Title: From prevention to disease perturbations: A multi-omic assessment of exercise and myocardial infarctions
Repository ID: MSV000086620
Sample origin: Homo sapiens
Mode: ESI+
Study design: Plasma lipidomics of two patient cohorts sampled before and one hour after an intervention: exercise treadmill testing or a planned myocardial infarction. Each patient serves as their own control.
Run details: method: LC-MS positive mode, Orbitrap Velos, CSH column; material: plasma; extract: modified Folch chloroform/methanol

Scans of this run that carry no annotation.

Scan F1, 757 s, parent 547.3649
mz;I
221.0298;28
237.2268;28
252.2583;37
255.2310;70
265.1223;88
275.1535;45
293.0323;40
295.2514;26
321.1618;1000
322.1172;149
364.1767;189
365.2286;85
392.4173;31
413.3143;39
427.3028;27
461.8741;53
487.2123;43
488.9957;63
511.2153;50
528.4722;195
529.3758;582
530.4213;349

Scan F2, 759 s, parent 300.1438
mz;I
98.1315;95
109.1408;100
134.9541;70
144.0354;79
154.8826;124
171.1397;96
183.1284;188
195.1281;56
217.1088;56
217.9962;64
223.1153;49
240.1919;315
241.2964;237
242.0786;154
245.2056;78
258.2487;330
259.0008;179
262.0900;56
263.0766;108
271.2546;92
282.3470;1000
283.9970;172

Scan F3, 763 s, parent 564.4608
mz;I
270.2810;1000
321.1642;238
382.2823;26
490.5190;23
508.3901;131
518.5111;35
527.2973;22
545.5026;35
546.4899;628
547.3479;182

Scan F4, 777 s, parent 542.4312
mz;I
115.0754;24
169.0863;44
170.0895;21
197.0812;98
198.0845;55
270.2795;795
271.2825;1000
272.2858;129
288.2899;25
289.2935;34
297.1701;93
298.1734;112
523.4193;26
542.4315;778

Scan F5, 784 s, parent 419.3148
mz;I
85.1131;279
113.0501;47
127.0867;913
141.1270;49
149.0025;91
167.0125;25
261.1126;57
275.0998;1000
289.1322;59
293.1429;385
401.3172;26

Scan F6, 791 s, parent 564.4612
mz;I
265.1280;79
270.2231;1000
271.3095;59
288.3246;29
316.3293;96
321.1750;85
433.3783;21
451.3725;27
478.6599;22
479.5197;30
490.4706;28
504.3228;59
506.2326;70
507.2926;96
508.3606;763
509.3448;27
518.5205;76
527.6882;54
536.4611;54
545.4876;106
546.4413;620
547.3341;280

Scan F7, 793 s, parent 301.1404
mz;I
161.1927;89
173.1164;116
175.2101;109
184.9343;204
187.0765;188
189.0250;147
203.1664;120
214.8833;93
223.1170;117
228.1378;118
240.1273;373
241.0659;621
242.7833;260
245.1459;686
254.1146;133
255.1266;238
259.1242;304
265.0876;192
282.3507;292
283.2198;1000
284.2990;209
286.0730;167

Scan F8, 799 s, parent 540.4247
mz;I
270.2759;1000
297.1049;117
327.1705;47
397.1938;23
522.5404;75
523.4327;105

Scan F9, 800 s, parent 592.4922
mz;I
298.2779;1000
299.3170;132
316.3643;94
321.1675;226
322.1408;35
508.4484;36
534.4449;48
535.2500;24
573.6616;48
574.4794;449
575.4798;166

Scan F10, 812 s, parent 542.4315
mz;I
115.0751;26
169.0860;39
197.0807;98
198.0842;55
241.1070;20
270.2790;821
271.2823;1000
272.2854;77
297.1693;132
298.1730;141
523.4163;30
542.4301;584

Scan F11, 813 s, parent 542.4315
mz;I
270.2856;758
271.2388;1000
272.2125;120
297.1471;75
298.1210;96
523.3851;38
524.3939;29

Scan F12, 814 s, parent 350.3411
mz;I
115.1363;40
143.1404;47
144.0767;75
154.1586;26
171.1824;1000
182.0686;32
196.2002;38
218.1370;911
273.0803;21
294.2093;23
332.2933;90
333.1191;34
350.3374;583

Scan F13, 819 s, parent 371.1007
mz;I
149.0449;75
266.9989;973
268.9789;25
281.0510;133
285.0095;874
299.0613;52
339.0382;49
355.0699;1000

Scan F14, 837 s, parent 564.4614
mz;I
221.1556;21
265.1303;107
270.2722;1000
507.4064;63
508.3861;699
546.4592;189
547.2920;26

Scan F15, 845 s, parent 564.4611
mz;I
237.1449;37
265.1440;80
270.2897;987
288.2855;27
507.4521;130
508.4203;1000
509.1650;25
536.4830;43
546.4668;216
564.4683;389

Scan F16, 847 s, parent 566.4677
mz;I
165.0550;25
221.1176;51
222.1209;31
237.1492;32
238.1524;24
265.1441;111
266.1476;102
270.2797;839
271.2828;884
272.2862;70
450.3228;24
451.3252;84
477.3768;31
508.3976;213
509.4031;632
510.4063;109
537.4727;56
547.4568;112
566.4692;1000

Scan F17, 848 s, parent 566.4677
mz;I
237.1610;20
265.1396;61
266.1729;47
270.3365;618
271.2849;637
272.2655;59
508.4894;246
509.4387;1000
510.4265;197
537.5391;43
547.4793;244
548.4840;57
566.4733;146

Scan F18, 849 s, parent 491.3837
mz;I
99.9937;194
127.0754;183
128.9536;732
160.9160;223
160.9676;188
164.9205;1000
175.1121;258
196.0899;188
226.2525;978
252.2690;655
262.2555;362
265.1448;489
284.9828;233
295.7961;239
371.1620;886
409.0387;211
425.2798;227
446.7231;205
472.4099;864
472.4546;375
474.1991;291

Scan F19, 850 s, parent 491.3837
mz;I
226.2505;86
252.3043;126
291.2860;61
319.9707;65
328.3374;69
348.9933;75
371.0968;64
375.1022;66
406.0676;87
406.9024;60
431.2492;172
433.3462;175
446.9036;78
450.1546;114
455.1532;240
456.0986;82
462.3231;73
472.4388;1000
473.3981;772
474.3524;163
483.1369;465
491.3839;556

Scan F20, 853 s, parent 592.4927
mz;I
298.3217;1000
321.1870;202
382.3003;22
574.4930;376
575.4938;32

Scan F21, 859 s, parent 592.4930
mz;I
298.3303;1000
299.2896;30
321.2162;183
574.5176;362
575.4975;31

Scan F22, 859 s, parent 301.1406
mz;I
147.0432;128
154.0891;60
168.1927;60
170.9943;194
187.2054;68
191.1911;78
211.0354;57
213.2337;88
227.2179;175
240.1455;464
241.2448;252
243.9479;231
245.1353;708
255.1936;157
259.0876;111
259.8347;68
265.1114;180
272.2613;357
273.2031;248
282.1840;201
283.2876;1000
284.1963;66

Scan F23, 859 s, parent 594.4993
mz;I
298.3110;564
299.3141;649
300.3173;68
321.2067;161
322.2100;184
323.2125;22
575.4874;157
576.4911;37
592.4926;95
594.5004;1000

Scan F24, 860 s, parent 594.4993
mz;I
299.3481;1000
300.3225;81
321.2564;159
322.2556;184
575.5190;602
576.4855;137

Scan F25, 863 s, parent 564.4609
mz;I
221.1075;29
265.1488;115
270.2928;1000
321.1940;21
507.6063;39
508.4328;319
546.4818;197

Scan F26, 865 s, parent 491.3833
mz;I
92.9401;46
104.8907;47
128.9538;112
164.9211;184
206.9519;60
226.2531;1000
227.2575;171
242.2468;119
244.2639;146
284.1387;49
291.1961;205
292.1958;65
341.8573;42
371.1612;209
396.8497;52
462.1659;59
472.4135;644
473.4170;275
474.1949;122

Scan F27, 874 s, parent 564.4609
mz;I
221.0775;21
237.2073;34
265.0655;121
270.2353;1000
507.4834;76
508.4044;567
536.4396;26
545.5381;20
546.4329;247
547.3428;81

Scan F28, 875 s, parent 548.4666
mz;I
219.1664;177
270.2604;1000
305.1617;82
492.3858;86
530.4098;25

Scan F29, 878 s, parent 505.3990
mz;I
96.1025;63
107.8488;46
128.9531;86
131.8244;56
133.9968;51
164.9212;81
174.9316;60
233.1536;643
234.1570;133
254.2843;279
277.1808;93
350.3773;1000
351.3810;546
439.7250;70
439.8983;61
464.8679;51

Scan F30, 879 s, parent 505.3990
mz;I
175.0030;68
233.1905;230
254.2813;239
272.2910;190
273.2748;102
277.1774;127
329.4093;73
350.3844;1000
371.1329;139
375.2718;69
389.2139;143
413.4594;124
420.1726;64
445.2041;92
447.2038;116
449.3825;82
461.3415;115
462.7032;88
469.4521;109
486.4971;92
488.4965;109
496.9979;993

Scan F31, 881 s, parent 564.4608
mz;I
237.1339;46
265.1646;117
270.2635;1000
270.9196;21
507.4233;108
508.4218;792
536.4769;41
546.4766;275

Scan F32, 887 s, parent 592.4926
mz;I
265.1659;22
298.3554;1000
299.2896;26
321.2418;264
382.2838;43
574.5024;415
575.5097;25

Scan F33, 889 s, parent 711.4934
mz;I
90.9281;43
119.0854;717
153.1436;39
172.9538;45
177.1638;44
184.0730;1000
226.2484;39
298.8591;46
433.6876;44
526.4582;63
527.4622;303
528.4653;269
552.8290;45
651.4570;96
652.4562;96
711.4841;458

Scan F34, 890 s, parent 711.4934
mz;I
184.1253;75
523.2254;30
527.4333;34
629.0927;21
650.5344;155
651.4257;1000
652.5063;257
653.5007;184
692.6901;29
693.4688;69

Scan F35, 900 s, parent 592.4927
mz;I
265.1322;22
298.3045;1000
299.2464;92
321.2032;190
382.2198;33
536.4368;89
573.5530;23
574.4946;423
575.4616;134

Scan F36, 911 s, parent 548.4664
mz;I
219.2048;277
270.2671;1000
270.9044;24
305.1771;126
492.4306;100
530.4747;27

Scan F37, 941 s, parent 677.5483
mz;I
184.0735;1000
185.0769;260
186.0777;106

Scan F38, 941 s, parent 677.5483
mz;I
184.0604;1000
184.9789;215
186.0175;35
658.5208;105
659.5242;41

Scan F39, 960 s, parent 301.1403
mz;I
91.1014;223
113.1165;224
154.1101;158
160.1506;224
171.1290;215
189.1044;175
200.1359;218
211.2193;197
213.0133;156
215.0076;167
227.0443;367
231.2056;172
240.2076;567
241.1477;553
244.2577;406
245.2098;1000
257.2829;170
259.3153;257
272.2892;205
273.2368;687
282.3002;966
283.2427;873

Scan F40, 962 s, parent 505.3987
mz;I
174.1103;147
221.1128;67
232.9708;63
234.9406;49
269.0228;39
282.6915;41
320.3452;57
379.1837;69
386.3405;58
434.1118;48
438.9197;48
442.1210;53
444.7725;89
447.4301;56
461.3137;98
475.8335;40
486.3651;53
487.3572;227
488.5793;152
492.1701;41
496.9196;1000
497.5555;58

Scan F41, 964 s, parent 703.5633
mz;I
184.0666;1000
185.0004;193
185.9654;23
684.5307;129
685.5181;32

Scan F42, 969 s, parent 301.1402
mz;I
142.1740;175
146.0127;219
148.8685;169
162.1208;157
171.0466;478
173.0374;119
194.0510;116
195.1714;278
199.1392;126
209.2217;169
213.1159;151
227.1065;460
240.2891;372
241.1123;691
242.8647;142
245.2132;780
254.1274;227
255.1342;336
273.0793;538
282.2921;824
283.1655;1000
284.1409;493

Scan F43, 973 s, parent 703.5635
mz;I
184.0630;1000
185.0170;194
185.9704;28
684.5018;132
685.4930;42

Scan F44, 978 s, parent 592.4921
mz;I
221.0942;20
265.1335;78
298.2612;1000
299.0406;37
536.3964;236
574.5052;140
592.4908;258

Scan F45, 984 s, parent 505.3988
mz;I
139.0870;64
277.3192;38
331.2536;52
335.2390;67
352.2408;43
378.2972;68
379.0575;45
385.2530;80
389.4293;40
431.3608;54
445.3718;67
447.4741;139
449.0252;36
454.9032;53
460.4106;72
464.1641;44
477.5158;58
486.5751;103
487.4082;496
488.3825;67
496.0515;162
497.0439;1000

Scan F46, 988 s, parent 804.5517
mz;I
184.0202;1000
620.4872;90
621.5667;63
703.4604;22
743.5629;42
744.5114;494
745.4930;356

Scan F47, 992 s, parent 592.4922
mz;I
237.1201;26
265.1232;67
298.2903;1000
316.3746;23
535.4236;122
536.3797;985
564.4669;46
574.4481;217

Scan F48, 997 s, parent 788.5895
mz;I
184.0928;1000
502.4667;586
524.2914;156
526.3295;90
560.4418;119
577.7667;146
605.4600;85
608.8934;99
647.6146;547
664.5627;97
677.4571;88
690.5167;149
728.8586;98
729.5464;511
730.6410;961
745.7314;71
752.5394;454
753.7107;92
756.5860;75
759.0805;119
770.8116;179
771.6080;293

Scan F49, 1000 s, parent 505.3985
mz;I
174.1580;82
249.0763;55
265.0941;70
271.0999;59
284.3157;119
329.3617;53
375.3878;77
379.1517;51
414.1828;53
422.9864;54
445.3469;180
447.2847;130
449.1402;69
468.8232;57
469.5419;51
472.9830;54
474.3266;52
487.1637;810
488.1066;100
489.2681;55
494.0785;58
496.8942;1000

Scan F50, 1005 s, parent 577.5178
mz;I
121.0984;41
123.1234;77
135.0454;134
137.0992;102
149.0881;99
151.1459;84
153.1110;56
163.1128;53
165.1144;73
219.1690;107
221.2137;51
237.1993;303
239.1877;436
247.2543;182
265.2539;1000
267.2580;125
293.2564;61
298.2998;123
321.3194;131
503.5657;226
521.5811;48
577.5262;706

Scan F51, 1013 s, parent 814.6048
mz;I
631.5084;148
755.4401;1000
756.6033;102
796.5679;28

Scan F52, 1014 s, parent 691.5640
mz;I
184.0606;1000
185.0321;199
186.0206;25
672.5439;121
673.5355;37

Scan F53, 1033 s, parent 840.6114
mz;I
184.0092;550
478.4504;32
524.4678;27
525.3281;32
546.4998;129
554.5206;25
603.6399;125
627.5475;909
643.5298;40
655.6125;37
657.6094;227
742.7426;53
745.7762;31
780.5095;208
781.5468;921
782.6152;1000
783.2866;43
802.6086;192
803.7734;58
804.8041;42
808.7241;36
822.5994;64

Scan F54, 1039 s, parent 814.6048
mz;I
184.0873;141
500.3856;87
502.3420;126
503.2626;47
504.3629;75
525.4429;37
544.3163;41
552.4529;33
627.5173;26
628.5728;31
629.6324;194
631.4724;61
663.1773;38
672.8404;105
673.6389;388
686.1467;37
734.4237;37
755.3158;269
756.5193;1000
778.6469;24
782.4688;57
796.6494;124

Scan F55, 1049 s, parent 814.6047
mz;I
184.1297;313
500.2564;87
502.2800;104
504.3910;58
526.3704;40
544.3768;47
550.2929;48
552.3260;108
628.6240;46
629.5870;250
631.5166;238
673.5198;1000
674.7175;83
754.6416;72
755.5342;788
756.5951;292
778.6473;83
779.5422;123
782.5537;104
784.5064;61
796.6554;735
797.6174;70

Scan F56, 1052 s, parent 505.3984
mz;I
147.1359;59
174.0669;94
221.2002;64
266.3038;179
278.2728;70
279.3405;62
333.3559;76
338.2488;76
429.3551;136
435.3665;76
445.3652;190
446.3882;207
447.5490;169
449.2758;76
463.4719;66
467.4173;93
469.0154;80
486.4438;120
487.4079;877
488.3352;234
496.9936;1000
502.4666;75

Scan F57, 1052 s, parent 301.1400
mz;I
151.1159;62
153.0612;82
163.0890;57
171.0317;134
177.0921;58
199.1513;180
213.2152;77
226.1537;61
228.9954;85
233.1625;78
240.2760;209
240.9910;103
242.9233;62
245.1311;422
255.2357;175
256.2017;147
259.1625;179
260.1959;128
272.2843;63
282.1779;487
283.2242;548
301.1387;1000

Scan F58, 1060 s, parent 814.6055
mz;I
184.1301;143
500.3250;53
629.6098;23
631.4903;31
673.5365;152
685.9501;20
755.5579;91
756.5738;1000
778.7490;65
779.7076;50
796.7185;43

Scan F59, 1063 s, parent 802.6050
mz;I
102.9723;26
104.9538;31
110.0018;30
111.8484;30
120.8315;29
135.0701;34
141.8717;36
146.9814;446
184.0733;1000
185.0767;81
223.0700;37
242.2777;31
259.9580;36
386.0636;36
432.0546;40
497.9039;30
502.3292;39
597.4882;104
619.4669;792
678.7133;36
743.4421;62

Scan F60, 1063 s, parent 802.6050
mz;I
184.0943;50
619.4027;157
743.4243;1000
744.5273;151
766.5688;22
784.7789;24

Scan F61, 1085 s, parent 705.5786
mz;I
184.0775;1000
185.0309;179
186.0131;21
686.6127;142
687.5812;26

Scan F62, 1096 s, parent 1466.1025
mz;I
732.7102;1000
733.5557;943
734.4902;178
746.6193;122
747.5841;143
748.5945;30
915.5856;44
916.6202;65
1405.9957;34

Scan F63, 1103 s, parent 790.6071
mz;I
184.0195;1000
262.2588;31
506.2889;24
524.3613;137
526.2515;26
610.5883;75
612.5400;25
649.4893;167
661.7878;31
730.5693;36
731.4586;193
732.6215;207
760.2632;21
